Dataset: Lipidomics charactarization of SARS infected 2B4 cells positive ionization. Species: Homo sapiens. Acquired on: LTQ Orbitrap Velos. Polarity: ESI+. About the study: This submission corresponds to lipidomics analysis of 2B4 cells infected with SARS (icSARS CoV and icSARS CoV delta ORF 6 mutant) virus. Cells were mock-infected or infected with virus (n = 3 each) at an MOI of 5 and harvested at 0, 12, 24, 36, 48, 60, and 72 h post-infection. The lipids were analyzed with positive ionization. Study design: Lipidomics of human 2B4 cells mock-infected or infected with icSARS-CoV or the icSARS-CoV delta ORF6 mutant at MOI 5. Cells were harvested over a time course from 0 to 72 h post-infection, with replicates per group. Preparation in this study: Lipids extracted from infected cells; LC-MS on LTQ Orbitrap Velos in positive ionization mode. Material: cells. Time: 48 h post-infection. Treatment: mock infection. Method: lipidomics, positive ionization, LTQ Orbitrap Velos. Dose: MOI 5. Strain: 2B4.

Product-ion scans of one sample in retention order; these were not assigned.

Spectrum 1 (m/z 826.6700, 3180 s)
[184.0249,28%]
[185.0269,5%]
[627.5803,100%]
[641.6226,5%]
[646.6772,4%]
[685.6411,21%]
[766.7179,3%]
[767.5821,11%]
[783.5838,25%]
[784.6655,8%]
[808.7253,28%]

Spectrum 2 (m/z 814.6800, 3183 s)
[184.0144,100%]
[184.9783,10%]
[629.6064,27%]
[755.6713,3%]
[795.7374,4%]
[796.7464,16%]

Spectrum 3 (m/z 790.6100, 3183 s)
[184.0339,31%]
[185.0321,8%]
[605.5770,100%]
[606.2590,3%]
[649.5566,11%]

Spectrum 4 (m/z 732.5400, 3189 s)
[184.0887,98%]
[339.3046,15%]
[340.2953,22%]
[341.2938,13%]
[364.2906,6%]
[365.2435,8%]
[366.3596,4%]
[392.3213,59%]
[393.3082,100%]
[394.2935,58%]
[394.9814,3%]
[591.6238,23%]
[714.6472,28%]

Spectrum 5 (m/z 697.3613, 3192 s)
[305.2831,8%]
[323.2950,51%]
[339.9840,13%]
[585.4858,11%]
[641.5048,100%]
[679.5024,12%]
[680.3358,39%]

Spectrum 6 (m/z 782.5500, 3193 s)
[184.0224,21%]
[390.2992,6%]
[392.2895,6%]
[393.2751,9%]
[394.2676,5%]
[599.5367,5%]
[641.6160,100%]
[723.5359,29%]
[764.6331,3%]

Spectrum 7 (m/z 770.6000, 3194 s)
[184.0174,66%]
[627.5707,3%]
[628.6042,7%]
[629.5706,100%]
[630.2269,3%]
[711.5721,46%]
[727.5269,3%]

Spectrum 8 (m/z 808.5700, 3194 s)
[184.0344,16%]
[264.2400,3%]
[446.3591,6%]
[447.3652,10%]
[448.3611,5%]
[616.6500,6%]
[628.6600,100%]
[630.6694,11%]
[646.6610,39%]
[667.6349,6%]
[749.5582,7%]
[790.6884,3%]

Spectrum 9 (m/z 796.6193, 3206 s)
[184.0000,62%]
[613.5972,5%]
[655.5908,48%]
[736.7401,14%]
[737.5872,100%]

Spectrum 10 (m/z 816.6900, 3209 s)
[184.0397,100%]
[185.0178,20%]
[186.0040,12%]
[631.6049,9%]
[757.5602,8%]
[797.7454,10%]
[798.7432,17%]

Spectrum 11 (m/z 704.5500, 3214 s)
[184.0181,18%]
[313.2378,20%]
[364.2563,10%]
[392.2712,100%]
[392.8968,4%]
[686.5978,18%]

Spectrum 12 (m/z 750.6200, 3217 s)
[184.0725,100%]
[185.0761,24%]
[186.0769,10%]

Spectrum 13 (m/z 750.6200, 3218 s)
[184.0226,100%]
[185.0174,28%]
[186.0214,12%]
[359.3069,6%]
[361.2657,10%]
[364.2489,56%]
[387.2862,26%]
[390.2834,39%]
[392.2900,23%]
[609.6688,7%]
[732.5559,16%]

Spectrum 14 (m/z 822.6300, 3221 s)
[184.0099,100%]
[184.9970,4%]
[526.3658,4%]
[554.4081,4%]
[637.5828,4%]
[681.6118,56%]
[762.6248,3%]
[763.6107,20%]

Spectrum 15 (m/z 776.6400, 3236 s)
[184.0120,100%]
[184.9988,27%]
[185.9971,9%]
[385.2571,23%]
[387.2774,4%]
[390.2610,10%]
[392.2703,68%]
[591.5610,7%]
[635.5717,5%]
[652.6464,22%]
[733.5557,3%]
[758.5874,11%]

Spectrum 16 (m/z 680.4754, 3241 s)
[184.0441,4%]
[567.3225,5%]
[568.3574,26%]
[623.5809,13%]
[624.4805,100%]
[662.5449,32%]
[663.5670,9%]

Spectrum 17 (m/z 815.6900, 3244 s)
[184.0146,100%]
[185.0021,20%]
[186.0276,7%]
[630.5826,11%]
[796.7667,6%]
[797.7238,23%]

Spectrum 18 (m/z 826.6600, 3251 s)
[184.0153,100%]
[184.9839,12%]
[627.5775,63%]
[685.6570,10%]
[766.6148,3%]
[767.5570,8%]
[783.5484,3%]
[808.7114,4%]

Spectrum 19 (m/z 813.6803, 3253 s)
[183.9997,100%]
[184.9958,10%]
[629.5542,12%]
[795.6567,5%]
[796.7097,23%]

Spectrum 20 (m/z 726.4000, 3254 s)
[333.3586,10%]
[334.3459,26%]
[339.9847,20%]
[341.0122,6%]
[351.3401,35%]
[352.3407,100%]
[361.2743,4%]
[362.3360,6%]
[363.3011,15%]
[364.2504,53%]
[365.2772,21%]
[366.2724,10%]
[390.3094,6%]
[585.5412,9%]
[666.4874,13%]
[667.5302,11%]
[670.5971,5%]
[683.5475,7%]
[708.7805,31%]
[709.4363,67%]

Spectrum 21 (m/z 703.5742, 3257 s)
[184.0018,100%]
[339.2774,5%]
[340.2572,7%]
[364.2446,22%]
[365.2313,21%]
[685.6057,20%]

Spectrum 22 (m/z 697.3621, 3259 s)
[305.2985,14%]
[311.3086,10%]
[323.3088,100%]
[340.0062,22%]
[473.2991,5%]
[529.3441,7%]
[557.4205,4%]
[573.5628,10%]
[585.5337,6%]
[599.5092,4%]
[623.5551,5%]
[641.4861,71%]
[679.4924,45%]
[680.3645,77%]
[681.0818,3%]

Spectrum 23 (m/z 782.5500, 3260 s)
[184.0352,37%]
[364.2432,7%]
[390.2793,6%]
[391.3212,10%]
[392.2924,23%]
[393.2888,7%]
[419.3470,4%]
[420.3193,9%]
[421.3439,15%]
[422.3416,9%]
[446.3673,5%]
[599.5307,11%]
[602.6311,49%]
[604.5779,6%]
[620.6336,22%]
[627.6576,4%]
[641.6060,100%]
[642.3697,4%]
[723.5229,59%]
[764.6333,11%]

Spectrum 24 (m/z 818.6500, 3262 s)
[184.0439,100%]
[185.0305,17%]
[186.0303,4%]
[434.3635,5%]
[633.6609,15%]
[677.6804,4%]
[759.6090,9%]

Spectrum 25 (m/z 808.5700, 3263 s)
[184.0052,30%]
[262.2143,3%]
[390.2642,3%]
[420.3160,7%]
[421.3309,9%]
[422.3235,4%]
[446.3506,4%]
[616.6413,6%]
[628.6310,100%]
[629.3751,3%]
[630.6251,10%]
[646.6442,41%]
[667.6413,75%]
[749.5510,14%]
[790.6412,5%]

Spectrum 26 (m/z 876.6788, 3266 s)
[184.0148,100%]
[577.5536,15%]
[592.6249,3%]
[603.6216,6%]
[691.7283,10%]
[735.6939,19%]
[859.8481,3%]

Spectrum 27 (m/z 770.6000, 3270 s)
[184.0106,69%]
[185.0632,3%]
[390.3199,5%]
[404.2878,3%]
[432.3050,6%]
[627.5794,4%]
[628.6016,6%]
[629.5806,100%]
[710.5523,3%]
[711.5499,60%]
[727.5003,5%]
[752.6655,4%]

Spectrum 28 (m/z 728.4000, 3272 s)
[333.3047,7%]
[334.3320,25%]
[335.3361,8%]
[336.3560,5%]
[337.3209,10%]
[339.2914,13%]
[339.9913,6%]
[341.0102,4%]
[341.9690,16%]
[342.9609,4%]
[351.3356,32%]
[352.3528,100%]
[353.3654,26%]
[354.3522,23%]
[364.2539,6%]
[365.3488,4%]
[390.2760,52%]
[392.2833,42%]
[668.5529,16%]
[669.5146,19%]
[709.6321,6%]
[710.7529,41%]
[711.4227,78%]

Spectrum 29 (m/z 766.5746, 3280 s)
[184.0225,58%]
[264.2466,15%]
[378.2960,6%]
[406.3141,10%]
[526.3636,6%]
[586.6304,26%]
[588.6791,4%]
[604.6360,8%]
[625.5692,100%]
[707.5536,13%]
[723.5536,6%]
[748.5983,3%]
[749.6133,4%]

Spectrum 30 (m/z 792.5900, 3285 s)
[184.0437,87%]
[185.0095,8%]
[264.2518,12%]
[406.3380,3%]
[605.6610,5%]
[606.6287,6%]
[607.6287,36%]
[612.6633,25%]
[614.6891,4%]
[630.7155,6%]
[651.5908,100%]
[733.6378,6%]
